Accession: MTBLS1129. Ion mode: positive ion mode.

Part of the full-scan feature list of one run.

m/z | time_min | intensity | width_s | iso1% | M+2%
348.243 | 7.15 | 5.8e3 | 2 | 46 | -
397.244 | 7.15 | 4.7e3 | 4 | 28 | -
204.624 | 7.15 | 4.4e3 | 4 | - | -
255.232 | 7.15 | 3.9e3 | 4 | - | -
422.757 | 7.15 | 3.9e3 | 3 | - | -
550.810 | 7.15 | 2.9e4 | 3 | 9 | -
588.342 | 7.15 | 1.7e4 | 3 | 31 | 12
513.295 | 7.15 | 1.4e4 | 3 | - | -
572.613 | 7.15 | 1.4e4 | 3 | - | -
303.668 | 7.15 | 9.3e3 | 3 | - | -
569.361 | 7.15 | 9.2e3 | 3 | 69 | -
550.935 | 7.15 | 9.1e3 | 2 | - | -
351.250 | 7.15 | 9.0e3 | 4 | - | -
651.330 | 7.15 | 6.6e3 | 3 | - | -
657.344 | 7.15 | 5.3e3 | 6 | 28 | -
430.210 | 7.15 | 4.1e3 | 4 | - | -
606.308 | 7.15 | 4.1e3 | 3 | - | -
672.291 | 7.15 | 3.9e3 | 3 | - | -
397.239 | 7.15 | 3.9e3 | 3 | 34 | -
634.339 | 7.16 | 2.1e4 | 3 | 31 | -
286.681 | 7.16 | 9.8e3 | 3 | 46 | -
303.661 | 7.16 | 9.8e3 | 3 | 29 | -
569.859 | 7.16 | 5.1e3 | 3 | - | -
618.358 | 7.16 | 4.1e3 | 3 | 42 | -
336.648 | 7.16 | 3.9e3 | 4 | - | -
193.115 | 7.16 | 3.8e3 | 4 | - | -
125.083 | 7.17 | 7.0e3 | 7 | - | -
379.283 | 7.17 | 1.8e4 | 3 | - | -
209.117 | 7.17 | 6.5e3 | 3 | 27 | -
428.334 | 7.17 | 4.6e3 | 9 | - | -
488.357 | 7.18 | 2.0e4 | 5 | - | -
97.991 | 7.18 | 1.1e4 | 9 | - | -
142.979 | 7.18 | 8.7e3 | 9 | - | -
225.911 | 7.18 | 6.8e3 | 8 | - | -
605.550 | 7.18 | 6.6e3 | 13 | 35 | -
110.008 | 7.18 | 6.4e3 | 8 | - | -
209.120 | 7.18 | 6.0e3 | 2 | 29 | -
401.267 | 7.18 | 5.4e3 | 3 | 33 | -
167.012 | 7.18 | 4.8e3 | 8 | - | -
507.272 | 7.18 | 3.8e3 | 1 | - | -
361.233 | 7.18 | 9.9e3 | 9 | 27 | -
214.918 | 7.18 | 6.7e3 | 8 | - | -
301.076 | 7.18 | 4.5e3 | 7 | - | -
84.960 | 7.19 | 8.6e3 | 8 | - | -
706.525 | 7.19 | 4.3e3 | 3 | 48 | -
167.987 | 7.19 | 3.9e3 | 63 | - | -
282.635 | 7.20 | 2.9e4 | 8 | - | -
526.549 | 7.20 | 5.6e3 | 2 | - | -
582.234 | 7.20 | 5.5e3 | 13 | 37 | -
341.178 | 7.20 | 3.0e4 | 2 | 19 | -
564.262 | 7.20 | 2.5e4 | 8 | 26 | -
359.151 | 7.20 | 9.4e3 | 3 | 23 | -
325.198 | 7.20 | 5.4e3 | 2 | - | -
865.526 | 7.20 | 4.0e3 | 3 | 57 | -
752.516 | 7.20 | 3.9e3 | 39 | - | -
780.551 | 7.21 | 3.8e4 | 8 | 37 | -
285.221 | 7.21 | 1.2e4 | 3 | 20 | -
867.539 | 7.21 | 1.1e4 | 2 | 45 | -
798.538 | 7.21 | 6.1e3 | 8 | 38 | -
832.577 | 7.21 | 5.6e3 | 5 | - | -
893.560 | 7.21 | 5.0e3 | 3 | - | -
741.532 | 7.21 | 4.2e3 | 8 | - | -
804.547 | 7.21 | 4.1e3 | 7 | - | -
267.210 | 7.21 | 4.3e3 | 3 | - | -
632.430 | 7.21 | 4.3e3 | 2 | 70 | -
735.418 | 7.22 | 3.1e4 | 3 | 40 | 26
484.250 | 7.22 | 2.0e4 | 4 | - | -
253.655 | 7.22 | 1.5e4 | 2 | - | -
534.300 | 7.22 | 1.0e4 | 3 | 31 | -
504.779 | 7.22 | 5.8e3 | 4 | - | -
416.771 | 7.22 | 5.7e3 | 3 | 42 | -
479.245 | 7.22 | 5.0e3 | 4 | - | -
747.609 | 7.22 | 4.8e3 | 2 | - | -
507.238 | 7.22 | 4.8e3 | 1 | - | -
561.251 | 7.22 | 4.6e3 | 4 | - | -
542.362 | 7.22 | 4.6e3 | 3 | - | -
271.616 | 7.22 | 4.1e3 | 5 | - | -
522.249 | 7.22 | 3.7e4 | 4 | 24 | 35
477.313 | 7.22 | 2.6e4 | 3 | 44 | -
502.260 | 7.22 | 1.3e4 | 5 | 23 | -
265.166 | 7.22 | 1.2e4 | 2 | - | -
261.643 | 7.22 | 1.2e4 | 3 | - | -
245.227 | 7.22 | 1.0e4 | 3 | - | -
975.610 | 7.22 | 9.7e3 | 3 | 44 | -
283.137 | 7.22 | 9.4e3 | 8 | - | -
926.553 | 7.22 | 8.9e3 | 3 | 42 | -
463.260 | 7.22 | 7.4e3 | 2 | - | -
991.603 | 7.22 | 6.5e3 | 3 | 47 | -
744.578 | 7.22 | 6.3e3 | 5 | - | -
427.257 | 7.22 | 5.8e3 | 2 | - | -
300.290 | 7.22 | 5.7e3 | 3 | - | -
706.589 | 7.22 | 5.2e3 | 4 | - | -
450.333 | 7.22 | 5.2e3 | 2 | - | -
717.962 | 7.22 | 4.1e3 | 3 | 71 | -
254.637 | 7.22 | 4.0e3 | 2 | - | -
603.923 | 7.22 | 3.9e3 | 5 | 95 | -
377.263 | 7.22 | 3.9e3 | 3 | - | -
909.537 | 7.22 | 3.8e3 | 3 | - | -
392.291 | 7.23 | 3.2e4 | 3 | 21 | -
337.274 | 7.23 | 3.1e4 | 3 | 20 | -
